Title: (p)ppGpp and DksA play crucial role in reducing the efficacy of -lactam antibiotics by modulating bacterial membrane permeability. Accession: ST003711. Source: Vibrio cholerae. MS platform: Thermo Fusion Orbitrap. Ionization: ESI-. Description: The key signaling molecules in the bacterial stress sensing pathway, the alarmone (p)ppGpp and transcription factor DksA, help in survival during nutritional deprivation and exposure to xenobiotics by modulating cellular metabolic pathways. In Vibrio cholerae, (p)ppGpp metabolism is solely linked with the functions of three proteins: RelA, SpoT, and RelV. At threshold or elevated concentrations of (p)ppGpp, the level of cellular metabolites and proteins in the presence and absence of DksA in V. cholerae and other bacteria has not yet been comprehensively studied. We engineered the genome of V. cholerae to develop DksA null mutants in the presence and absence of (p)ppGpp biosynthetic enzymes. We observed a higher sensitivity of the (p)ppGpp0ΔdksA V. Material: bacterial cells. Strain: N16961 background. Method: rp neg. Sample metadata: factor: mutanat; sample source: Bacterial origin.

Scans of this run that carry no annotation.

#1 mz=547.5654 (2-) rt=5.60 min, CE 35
strong (>30%): 78.959 547.565
medium (5-30%): 128.035 143.046 173.544 272.088 304.060 822.038
weak (<5%): 80.756 83.469 140.223 254.078 309.591 348.351 413.019 678.270

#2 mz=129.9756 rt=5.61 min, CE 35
strong (>30%): 61.988

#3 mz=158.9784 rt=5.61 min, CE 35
strong (>30%): 102.988 130.983
medium (5-30%): 68.995 74.969 145.910

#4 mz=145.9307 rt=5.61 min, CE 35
strong (>30%): 61.988
medium (5-30%): 60.608 65.880 71.637 91.345 100.933 103.766 107.549 121.811 124.396 125.320 131.337 137.857

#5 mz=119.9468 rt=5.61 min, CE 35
strong (>30%): 61.988
medium (5-30%): 51.711 52.935 56.091 84.657 94.640 99.358 101.405 102.038 104.535

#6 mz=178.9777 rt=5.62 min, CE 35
strong (>30%): 90.998 134.988
medium (5-30%): 84.093 170.113

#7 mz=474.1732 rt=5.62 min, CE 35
strong (>30%): 128.035 161.047 202.026 226.846 345.131 391.695 446.862 474.171

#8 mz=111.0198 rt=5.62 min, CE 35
strong (>30%): 50.658 50.892 52.690 56.648 68.049 68.646 70.464 71.715 77.791 91.284 94.417 107.802 111.019

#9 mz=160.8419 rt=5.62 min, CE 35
strong (>30%): 95.973 104.986 132.981 160.841
medium (5-30%): 90.971

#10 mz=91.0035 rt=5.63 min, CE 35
strong (>30%): 50.909 52.232 52.408 53.315 54.329 55.500 56.714 61.677 62.815 71.341 74.263 74.674

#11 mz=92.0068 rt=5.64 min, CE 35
strong (>30%): 54.658 61.549 63.334 71.403 74.889 83.348

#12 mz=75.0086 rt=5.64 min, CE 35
strong (>30%): 75.008
medium (5-30%): 58.882 65.566 67.785 69.478

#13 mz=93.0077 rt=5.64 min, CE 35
strong (>30%): 51.282 52.615 55.730 65.159 68.339 72.289 76.877

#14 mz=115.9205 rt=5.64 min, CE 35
strong (>30%): 96.993 97.966 99.925 115.920
medium (5-30%): 54.054 93.106

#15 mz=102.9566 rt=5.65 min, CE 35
strong (>30%): 51.359 61.307 62.695 69.035 69.470 74.749 78.887 83.031 95.420

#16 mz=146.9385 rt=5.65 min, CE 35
strong (>30%): 61.988

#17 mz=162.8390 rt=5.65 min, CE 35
strong (>30%): 50.890 56.557 57.786 61.988 77.303 78.314 84.242 87.714 152.221 162.839
medium (5-30%): 57.611 58.106 58.814 63.234 88.973

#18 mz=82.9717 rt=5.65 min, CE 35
strong (>30%): 52.555 60.794 72.956

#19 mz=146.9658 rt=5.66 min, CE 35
strong (>30%): 61.988

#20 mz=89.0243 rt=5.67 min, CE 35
strong (>30%): 89.024
medium (5-30%): 60.196

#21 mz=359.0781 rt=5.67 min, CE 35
strong (>30%): 61.988

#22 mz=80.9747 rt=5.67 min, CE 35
strong (>30%): 53.948 58.966

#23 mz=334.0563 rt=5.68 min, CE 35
strong (>30%): 61.988 129.976
medium (5-30%): 108.893 174.111 217.889 243.211 254.864

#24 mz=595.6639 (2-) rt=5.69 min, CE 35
strong (>30%): 78.959 158.925 595.663
medium (5-30%): 60.769 90.486 105.023 109.522 111.020 126.809 149.986 150.001 150.009 150.016 272.957 287.470 305.018 378.679 402.994 603.267 619.052 641.273 766.374

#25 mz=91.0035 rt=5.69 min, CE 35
strong (>30%): 61.012

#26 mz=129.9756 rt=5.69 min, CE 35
strong (>30%): 61.988

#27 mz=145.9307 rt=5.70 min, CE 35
strong (>30%): 61.988
medium (5-30%): 58.025 60.066 77.936 101.933 110.097

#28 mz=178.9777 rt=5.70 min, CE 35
strong (>30%): 90.998 134.988
medium (5-30%): 59.016 84.105

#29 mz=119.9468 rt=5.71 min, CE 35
strong (>30%): 61.988
medium (5-30%): 62.979 90.952 107.884

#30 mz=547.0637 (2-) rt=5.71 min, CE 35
strong (>30%): 64.194 75.275 88.196 111.039 173.543 184.637 226.314 547.068 606.498 762.225

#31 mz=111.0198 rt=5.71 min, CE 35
strong (>30%): 53.737 54.284 54.472 54.909 58.503 61.984 64.638 66.141 69.196 84.600 94.889 95.698 100.329 101.782 105.308

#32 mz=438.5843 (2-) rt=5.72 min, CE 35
strong (>30%): 78.959 96.969 111.020 128.035 158.925 402.994 438.583
medium (5-30%): 54.630 56.160 80.423 89.616 149.981 149.994 150.002 150.016 150.084 174.730 291.690 323.029 381.642 449.540 586.562

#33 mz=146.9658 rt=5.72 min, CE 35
strong (>30%): 61.988

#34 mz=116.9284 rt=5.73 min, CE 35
strong (>30%): 99.925 116.928
medium (5-30%): 52.954 73.029
weak (<5%): 59.013

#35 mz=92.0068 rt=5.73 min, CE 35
strong (>30%): 52.167 54.228 54.491 67.938 83.923

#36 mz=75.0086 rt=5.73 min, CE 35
strong (>30%): 75.008
medium (5-30%): 56.904 66.241

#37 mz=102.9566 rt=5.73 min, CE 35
strong (>30%): 52.544 55.878 68.748 88.170 96.678 100.878

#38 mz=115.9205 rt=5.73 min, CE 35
strong (>30%): 86.036 99.926 115.920

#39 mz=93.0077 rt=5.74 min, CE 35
strong (>30%): 50.597 54.806

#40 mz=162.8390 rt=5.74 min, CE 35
strong (>30%): 61.988 63.900 118.992 162.839

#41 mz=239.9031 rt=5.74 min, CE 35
strong (>30%): 173.543
medium (5-30%): 51.823 54.908 59.800 78.333 85.704 86.725 87.441 89.079 101.709 104.143 171.641 184.433

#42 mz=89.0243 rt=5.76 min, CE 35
strong (>30%): 89.024
medium (5-30%): 58.613 59.566 61.005 63.850 79.376

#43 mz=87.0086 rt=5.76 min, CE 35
strong (>30%): 50.180 51.162 51.808 53.977 59.620 60.407 61.200 62.274 74.340 75.519 76.227 77.185 78.874

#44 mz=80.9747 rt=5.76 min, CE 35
strong (>30%): 50.876 58.946 77.147

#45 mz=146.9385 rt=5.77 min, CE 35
strong (>30%): 61.988

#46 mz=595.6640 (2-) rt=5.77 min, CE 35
strong (>30%): 78.959 595.663
medium (5-30%): 56.383 108.018 115.147 116.953 125.999 126.126 131.774 136.086 158.925 219.097 282.380 384.984 402.995 546.597 603.261 669.221 788.334 1119.827

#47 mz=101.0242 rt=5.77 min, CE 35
strong (>30%): 52.755 84.585 87.279

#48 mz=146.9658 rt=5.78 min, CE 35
strong (>30%): 61.988

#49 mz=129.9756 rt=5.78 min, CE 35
strong (>30%): 61.988

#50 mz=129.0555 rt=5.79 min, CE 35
strong (>30%): 55.070 61.988 85.045 92.043 129.055

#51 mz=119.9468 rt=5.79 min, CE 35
strong (>30%): 61.988
medium (5-30%): 57.512 60.147 66.178 85.279 97.849 110.038

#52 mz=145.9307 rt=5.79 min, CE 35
strong (>30%): 61.988
medium (5-30%): 70.047 87.955 119.990

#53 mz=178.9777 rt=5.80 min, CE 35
strong (>30%): 90.998 134.988
medium (5-30%): 61.015 88.008 126.844 157.998

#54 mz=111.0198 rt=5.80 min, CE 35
strong (>30%): 50.102 50.169 50.306 50.653 53.379 76.001 96.852

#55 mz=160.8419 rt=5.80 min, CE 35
strong (>30%): 52.067 77.020 87.079 103.989 104.986 124.891 129.846 131.844 133.990 160.842

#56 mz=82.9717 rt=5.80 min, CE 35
strong (>30%): 56.321 65.407 65.681 79.748

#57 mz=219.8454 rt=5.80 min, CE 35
strong (>30%): 106.116 149.978 149.984 149.991 150.005 150.011

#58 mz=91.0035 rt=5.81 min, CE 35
strong (>30%): 54.429 54.479 59.770 61.775 66.367 76.302 79.668 83.527 84.012

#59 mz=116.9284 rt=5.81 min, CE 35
strong (>30%): 99.925 116.928
medium (5-30%): 51.999 52.913 65.034 73.029 94.082 96.995
weak (<5%): 54.015

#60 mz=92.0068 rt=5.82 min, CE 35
strong (>30%): 50.380 62.276 64.434 73.409 74.181 82.532 84.513
